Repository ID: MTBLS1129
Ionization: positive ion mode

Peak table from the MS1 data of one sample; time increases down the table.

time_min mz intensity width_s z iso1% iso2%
1.94 600.607 3.5e3 3 2 40 -
1.94 600.070 3.4e3 3 - - -
1.94 581.095 3.3e3 3 2 51 -
1.94 457.732 3.3e3 2 2 43 -
1.95 401.215 7.9e3 2 1 21 -
1.95 285.169 4.9e3 2 - - -
1.95 581.100 4.3e3 3 2 39 -
1.95 467.058 4.2e3 2 2 39 -
1.95 304.160 3.5e3 2 - - -
1.96 364.705 8.7e3 2 2 42 -
1.96 236.070 6.3e3 9 - - -
1.96 375.698 3.7e3 2 - - -
1.96 458.729 3.6e3 2 - - -
1.96 240.102 1.6e4 2 1 19 -
1.96 297.138 1.6e4 3 - - -
1.96 386.687 8.2e3 2 2 39 -
1.96 262.083 4.2e3 2 - - -
1.96 412.247 3.2e3 2 2 39 -
1.97 250.093 1.5e4 2 1 12 -
1.97 342.165 1.2e4 2 1 19 -
1.97 204.044 3.3e3 23 - - -
1.97 138.091 3.1e3 2 - - -
1.97 263.593 1.7e4 3 2 25 -
1.97 574.131 9.6e3 2 1 25 -
1.97 306.543 4.6e3 2 2 24 -
1.97 526.181 4.1e3 2 - - -
1.97 494.713 3.6e3 2 2 55 -
1.97 505.705 3.5e3 2 - - -
1.97 649.196 3.1e3 2 - - -
1.98 305.086 1.7e4 2 1 11 -
1.98 510.216 3.5e3 2 - - -
1.99 509.221 2.0e4 2 2 46 -
1.99 265.080 1.1e4 2 - - -
1.99 487.238 1.0e4 2 2 46 -
1.99 465.705 6.0e3 2 2 47 -
1.99 498.229 6.0e3 3 2 57 -
1.99 350.702 5.8e3 2 2 35 -
1.99 520.211 5.3e3 2 2 53 -
1.99 534.215 5.2e3 2 2 44 -
1.99 506.211 3.9e3 3 2 48 -
1.99 408.221 3.8e3 1 2 54 -
1.99 271.077 3.5e3 2 - - -
1.99 443.723 3.2e3 2 - - -
1.99 271.913 3.1e3 3 - - -
1.99 354.180 3.7e3 2 - - -
1.99 439.426 3.6e3 2 - - -
2.00 843.865 1.2e4 3 1 17 -
2.00 821.885 1.0e4 2 1 19 -
2.00 430.420 3.6e3 2 - - -
2.00 859.841 3.5e3 3 - - -
2.00 271.916 3.4e3 3 - - -
2.00 239.966 6.6e3 5 1 18 -
2.00 294.142 3.5e3 3 - - -
2.01 365.207 1.2e4 3 3 35 -
2.01 546.804 5.5e3 2 2 59 -
2.01 423.138 3.4e3 2 - - -
2.02 416.215 2.0e4 1 - - -
2.02 198.941 1.7e4 1 - - -
2.02 188.919 1.1e4 1 - - -
2.02 88.022 1.0e4 1 - - -
2.02 350.836 8.9e3 2 - - -
2.02 231.908 8.4e3 7 - - -
2.02 77.039 8.0e3 1 - - -
2.02 100.111 7.1e3 1 - - -
2.02 280.095 7.0e3 2 - - -
2.02 337.198 4.4e3 2 - - -
2.02 86.096 3.3e3 2 - - -
2.02 216.950 3.2e3 11 - - -
2.02 361.869 3.1e3 2 - - -
2.02 296.639 3.5e3 2 - - -
2.03 255.945 1.8e4 7 1 10 -
2.03 298.039 4.8e3 9 - - -
2.04 329.674 8.8e3 2 2 38 -
2.04 220.023 7.8e3 10 - - -
2.04 326.144 5.5e3 2 - - -
2.04 315.676 3.4e3 3 - - -
2.04 407.686 2.2e4 2 2 44 -
2.04 426.662 8.8e3 2 - - -
2.04 446.198 3.4e3 2 2 50 -
2.04 314.136 3.1e3 3 3 57 -
2.05 258.130 3.8e3 10 - - -
2.05 277.127 3.1e3 2 - - -
2.05 255.598 6.4e3 2 - - -
2.05 316.177 3.3e3 3 - - -
2.05 324.681 3.3e3 2 - - -
2.06 203.033 1.2e4 25 - - -
2.06 247.128 1.2e4 2 - - -
2.06 201.122 3.7e3 3 - - -
2.06 137.044 3.4e3 3 - - -
2.06 324.676 3.3e3 3 - - -
2.06 311.125 3.3e3 2 - - -
2.06 271.913 3.8e3 4 - - -
2.07 290.944 1.0e4 25 - - -
2.07 358.694 3.5e3 2 - - -
2.07 295.128 5.4e3 2 - - -
2.08 257.975 1.2e4 83 - - -
2.08 177.953 3.8e3 60 - - -
2.08 360.200 5.9e3 2 3 53 -
2.08 521.230 3.5e3 2 - - -
2.08 271.916 3.4e3 3 - - -
2.09 359.208 3.2e3 3 2 34 -
2.09 441.203 3.2e3 2 2 46 -
2.10 438.719 4.3e3 2 - - -
2.10 154.989 8.0e3 168 - - -
2.11 233.077 9.5e3 2 1 10 -
2.11 242.097 7.3e3 2 - - -
2.11 239.966 7.2e3 5 - - -
2.11 217.369 5.0e3 1 - - -
2.11 195.121 1.6e4 2 - - -
2.11 181.072 9.1e3 2 1 13 -
2.11 317.102 3.4e3 2 - - -
2.12 282.907 3.4e3 8 - - -
2.12 449.208 3.1e3 2 - - -
2.13 489.936 4.8e3 2 3 87 -
2.13 152.069 1.1e4 3 - - -
2.13 367.704 7.3e3 2 - - -
2.13 367.955 5.1e3 2 - - -
2.13 301.695 3.6e3 2 - - -
2.13 377.689 3.4e3 2 - - -
2.14 252.071 1.1e4 2 - - -
2.14 334.112 3.2e3 2 - - -
2.15 409.172 5.4e3 2 2 34 -
2.15 327.161 5.0e3 2 - - -
2.15 298.039 4.1e3 2 - - -
2.15 271.913 3.5e3 3 - - -
2.15 456.244 9.6e3 3 1 20 -
2.15 521.269 5.4e3 3 2 58 -
2.15 406.203 4.5e3 2 2 50 -
2.15 348.182 3.6e3 2 3 41 -
2.16 201.123 6.6e3 2 - - -
2.16 344.685 5.9e3 2 2 32 -
2.16 274.965 4.8e3 25 - - -
2.16 229.118 4.6e3 3 - - -
2.16 169.045 7.0e3 131 - - -
2.16 195.961 3.5e3 31 - - -
2.17 416.286 3.4e3 2 - - -
2.17 139.017 1.4e4 130 - - -
2.17 506.260 3.7e3 2 - - -
2.17 390.202 3.2e3 2 - - -
2.18 202.012 7.0e3 115 - - -
2.18 236.073 5.4e3 3 - - -
2.18 506.461 3.6e3 3 - - -
2.18 409.883 3.3e3 3 1 27 -
2.18 230.889 3.1e3 81 - - -
2.18 604.274 3.6e3 3 - - -
2.18 499.723 3.4e3 2 2 63 -
2.19 510.714 4.7e3 2 2 43 -
2.19 490.783 4.3e3 2 2 55 -
2.19 306.915 3.1e3 3 - - -
2.19 453.205 3.1e3 3 - - -
2.19 612.820 1.1e4 2 2 58 -
2.19 421.533 6.0e3 2 3 66 -
2.19 345.197 4.9e3 2 2 48 -
2.19 302.664 3.8e3 2 - - -
2.19 631.797 3.1e3 3 2 61 -
2.20 207.110 7.8e3 2 1 12 -
2.20 236.992 3.6e3 9 - - -
2.20 282.907 3.3e3 8 - - -
2.20 255.942 1.8e4 6 - - -
2.20 384.555 5.5e3 2 3 73 -
2.21 129.979 3.2e3 3 - - -
2.22 403.554 6.5e3 3 3 62 -
2.22 389.142 3.7e3 2 - - -
2.22 433.560 3.2e3 2 3 93 -
2.22 297.169 2.0e4 3 2 29 -
2.22 439.228 5.9e3 2 - - -
2.22 384.184 4.6e3 3 - - -
2.22 334.159 4.5e3 3 - - -
2.22 593.330 3.8e3 2 - - -
2.22 482.759 3.6e3 2 2 47 -
2.23 228.100 1.0e4 2 2 19 -
2.23 561.283 5.6e3 2 - - -
2.23 373.201 4.1e3 1 - - -
2.23 561.030 4.0e3 2 2 63 -
2.23 517.263 3.7e3 3 - - -
2.23 365.211 2.2e4 3 2 41 -
2.23 312.121 4.0e3 3 2 38 -
2.23 271.916 3.6e3 7 - - -
2.23 258.133 3.5e3 3 - - -
2.24 485.359 1.1e4 2 1 31 -
2.24 585.287 6.5e3 3 1 33 -
2.24 600.801 4.4e3 2 - - -
2.24 243.181 4.2e3 3 - - -
2.25 185.022 1.4e4 80 - - -
2.25 218.151 5.8e3 37 - - -
2.25 236.070 5.2e3 17 - - -
2.25 606.315 3.8e3 3 2 59 -
2.26 244.050 6.0e3 3 - - -
2.26 226.037 5.8e3 2 - - -
2.26 380.207 5.5e3 2 2 39 -
2.26 599.766 3.3e3 2 - - -
2.26 118.122 6.9e3 21 - - -
2.27 635.327 6.3e3 2 1 37 -
2.28 397.169 4.3e3 3 2 40 -
2.28 553.951 3.6e3 2 3 93 -
2.28 340.146 3.3e3 3 2 38 -
2.28 181.071 1.3e4 2 1 11 -
2.29 255.942 1.8e4 2 - - -
2.29 70.012 6.1e3 103 - - -
2.29 463.235 3.4e3 3 3 56 -
2.29 543.955 3.4e3 2 - - -
2.29 419.886 3.3e3 2 3 43 -
2.29 500.923 5.8e3 3 3 77 -
2.29 231.907 4.9e3 19 - - -
2.29 282.903 3.4e3 2 - - -
2.30 239.149 1.1e4 2 - - -
2.30 201.110 4.9e3 2 - - -
2.30 503.619 3.8e3 2 3 73 -
2.30 503.951 3.3e3 3 - - -
2.30 142.976 1.6e4 24 - - -
2.30 239.966 8.4e3 17 - - -
2.31 136.061 9.8e3 5 - - -
2.31 571.058 5.1e3 3 2 35 -
2.31 570.809 4.8e3 2 2 99 -
2.31 320.078 4.7e3 5 - - -
2.31 364.956 4.0e3 2 2 32 -
2.31 353.217 3.6e3 4 - - -
2.31 544.059 3.3e3 3 - - -
2.31 375.186 1.2e4 2 1 18 -
2.31 502.266 8.3e3 2 3 81 -
2.31 230.141 4.9e3 4 - - -
2.31 641.833 3.8e3 2 2 60 -
2.31 450.466 3.2e3 2 2 49 -
2.32 443.760 4.1e3 3 2 63 -
2.32 332.710 3.5e3 3 2 45 -
2.32 551.562 3.4e3 3 2 35 -
2.32 480.280 4.8e3 3 2 49 -
2.32 373.230 3.9e3 2 - - -
2.33 346.220 1.1e4 2 1 19 -
2.33 229.155 2.0e4 3 - - -
2.33 249.062 3.5e3 3 - - -
2.33 276.181 3.3e3 2 - - -
2.34 243.181 1.9e4 3 2 30 -
2.34 130.064 1.9e4 2 1 12 -
2.34 142.065 1.7e4 2 - - -
2.34 447.133 1.4e4 2 - - -
2.34 243.044 1.4e4 2 - - -
2.34 306.038 1.3e4 2 1 12 -
2.34 373.001 1.2e4 3 - - -
2.34 145.083 1.1e4 2 - - -
2.34 302.079 9.9e3 2 1 14 -
2.34 160.074 7.2e3 2 - - -
2.34 273.071 5.9e3 3 - - -
2.34 341.011 5.0e3 3 - - -
2.34 193.519 4.3e3 3 - - -
2.34 586.300 4.3e3 3 2 62 -
2.34 311.030 4.1e3 3 - - -
2.34 91.054 4.0e3 2 - - -
2.34 531.085 3.3e3 1 - - -
2.34 622.327 1.3e4 3 - - -
2.34 284.071 1.0e4 3 - - -
2.34 622.075 9.0e3 3 2 100 -
2.34 498.066 5.8e3 3 - - -
2.34 391.009 4.6e3 3 - - -
2.34 497.861 4.4e3 3 - - -
2.34 498.266 4.1e3 2 - - -
2.34 375.033 3.5e3 3 - - -
2.34 389.209 3.1e3 3 - - -
2.35 261.143 5.7e3 2 - - -
2.35 622.828 4.4e3 2 - - -
2.35 639.329 4.1e3 3 2 85 -
2.35 474.755 3.9e3 2 - - -
2.35 498.260 3.9e3 2 - - -
2.35 590.313 1.1e4 3 2 38 -
2.35 548.773 9.7e3 2 2 68 -
2.35 590.059 6.9e3 3 2 89 -
2.35 638.808 4.7e3 2 - - -
2.35 335.179 4.3e3 3 2 35 -
2.35 638.559 4.0e3 3 2 81 -
2.35 378.833 3.6e3 2 - - -
2.35 426.738 3.4e3 2 2 52 -
2.36 366.184 1.6e4 2 3 63 -
2.36 654.340 4.6e3 2 - - -
2.36 472.452 4.1e3 2 - - -
2.36 566.893 4.0e3 2 - - -
2.36 472.248 3.2e3 3 - - -
2.37 708.358 4.3e3 3 2 49 -
2.37 708.107 3.3e3 3 2 126 -
2.37 297.170 4.4e3 6 2 34 -
2.37 367.654 4.1e3 3 2 34 -
2.38 475.251 8.8e3 2 2 55 -
2.38 221.169 5.8e3 2 2 28 -
2.38 405.601 5.7e3 2 - - -
2.38 378.639 3.9e3 3 - - -
2.38 341.856 3.8e3 2 - - -
2.38 441.331 1.0e4 2 1 20 -
2.38 512.281 6.3e3 3 2 47 -
2.38 633.334 6.3e3 2 3 107 -
2.38 335.855 5.4e3 2 3 60 -
2.38 114.090 4.5e3 3 - - -
2.39 281.113 1.4e4 1 - - -
2.39 682.040 1.3e4 2 3 114 -
2.39 475.506 8.1e3 3 - - -
2.39 718.040 7.8e3 2 3 122 -
2.39 376.169 3.9e3 4 - - -
2.39 360.853 3.8e3 3 3 58 -
2.39 658.837 3.3e3 5 2 68 -
2.39 534.290 9.6e3 2 3 74 -
2.39 475.501 6.7e3 4 2 30 -
2.39 435.235 5.7e3 3 2 43 -
2.39 400.970 5.0e3 2 2 52 -
2.39 532.780 3.8e3 3 - - -
2.39 521.520 3.2e3 2 - - -
2.39 579.975 3.1e3 2 3 93 -
2.40 435.483 5.1e3 2 - - -
2.40 438.256 4.2e3 3 2 45 -
2.40 509.606 3.8e3 2 3 67 -
2.40 532.526 3.4e3 2 2 72 -
2.40 145.001 3.3e3 16 - - -
2.40 692.044 1.3e4 2 3 122 -
2.40 437.262 4.1e3 3 2 46 -
2.40 271.913 3.7e3 6 - - -
2.40 529.022 3.2e3 2 - - -
2.40 129.978 3.2e3 5 - - -
2.40 590.982 3.1e3 3 3 80 -
2.41 419.895 4.1e3 3 3 69 -
2.41 443.237 4.0e3 2 - - -
2.41 298.044 3.9e3 5 - - -
2.41 448.746 6.9e3 2 2 50 -
2.41 436.880 3.7e3 2 - - -
2.42 261.143 1.7e4 2 - - -
2.42 329.692 4.9e3 2 2 53 -
2.42 241.995 3.1e3 8 - - -
2.42 442.558 1.0e4 3 3 72 -
2.43 339.162 1.3e4 2 1 18 -
2.43 718.308 1.1e4 2 1 34 15
2.43 378.630 8.3e3 2 2 42 -
2.43 390.186 6.1e3 2 - - -
2.43 487.258 5.0e3 3 2 62 -
2.43 547.621 3.1e3 2 - - -
2.43 283.175 1.2e4 3 1 15 -
2.43 439.721 4.9e3 3 2 35 -
2.43 487.507 4.6e3 3 2 33 -
2.43 585.961 4.4e3 2 3 110 -
2.43 558.039 3.4e3 3 2 68 -
2.43 439.972 3.4e3 2 - - -
2.44 667.080 2.1e4 2 - - -
2.44 255.945 1.8e4 5 - - -
2.44 534.064 1.5e4 2 - - -
2.44 505.277 9.2e3 3 3 89 -
2.44 534.266 7.9e3 2 - - -
2.44 667.579 6.5e3 2 - - -
2.44 475.916 6.2e3 2 3 82 -
2.44 288.169 4.8e3 3 2 35 -
2.44 558.286 4.1e3 3 2 39 -
2.44 549.753 3.5e3 2 2 64 -
2.44 533.865 1.8e4 2 - - -
2.44 666.826 1.4e4 2 2 96 -
2.44 533.664 1.4e4 2 - - -
2.44 686.314 5.0e3 2 - - -
2.44 282.907 3.7e3 9 - - -
2.44 298.039 3.7e3 17 - - -
2.44 627.326 3.7e3 2 2 60 -
2.44 606.782 3.6e3 3 - - -
2.44 362.635 3.1e3 2 - - -
2.44 606.534 3.1e3 2 2 76 -
2.45 155.152 1.2e4 2 - - -
2.45 316.211 1.3e4 2 1 18 -
2.45 220.132 7.1e3 2 - - -
2.46 255.943 2.0e4 18 - - -
2.46 282.903 3.5e3 3 - - -
2.46 118.121 6.2e3 37 - - -
2.46 612.936 3.6e3 3 3 100 -
2.47 651.806 5.7e3 2 - - -
2.47 447.523 3.3e3 2 3 74 -
2.48 470.722 1.3e4 2 2 70 -
2.48 434.872 6.5e3 2 3 67 -
2.48 326.798 3.7e3 3 3 47 -
2.48 258.130 3.5e3 43 - - -
2.48 437.730 3.5e3 2 - - -
2.48 489.696 3.4e3 2 - - -
2.48 458.583 1.4e4 2 3 69 -
2.48 301.119 1.3e4 4 1 13 -
2.48 271.913 3.7e3 19 - - -
2.48 547.953 3.2e3 5 3 87 -
2.49 430.885 4.3e3 2 3 74 -
2.49 490.208 4.2e3 2 3 78 -
2.49 489.965 3.3e3 3 - - -
2.49 477.560 1.3e4 2 3 67 -
2.49 424.897 4.8e3 3 3 90 -
2.49 715.833 4.5e3 2 2 72 -
2.50 779.857 1.3e4 3 2 77 -
2.50 384.770 1.1e4 2 2 46 -
2.50 174.021 9.5e3 2 - - -
2.50 426.137 4.7e3 2 - - -
2.50 507.592 4.4e3 3 3 76 -
2.50 768.537 3.3e3 2 1 45 -
2.50 798.829 3.1e3 2 - - -
2.50 771.871 7.7e3 3 2 95 -
2.50 532.892 5.1e3 3 3 81 -
2.50 514.916 4.9e3 3 3 96 -
2.50 535.284 3.5e3 3 3 87 -
2.51 197.172 1.1e4 116 - - -
2.51 639.341 3.2e3 2 3 67 -
2.52 318.877 1.1e4 2 - - -
2.52 194.153 1.1e4 61 - - -
2.52 231.907 8.9e3 32 - - -
2.52 88.022 8.9e3 1 - - -
2.52 275.983 3.7e3 10 - - -
2.52 229.143 3.2e3 5 - - -
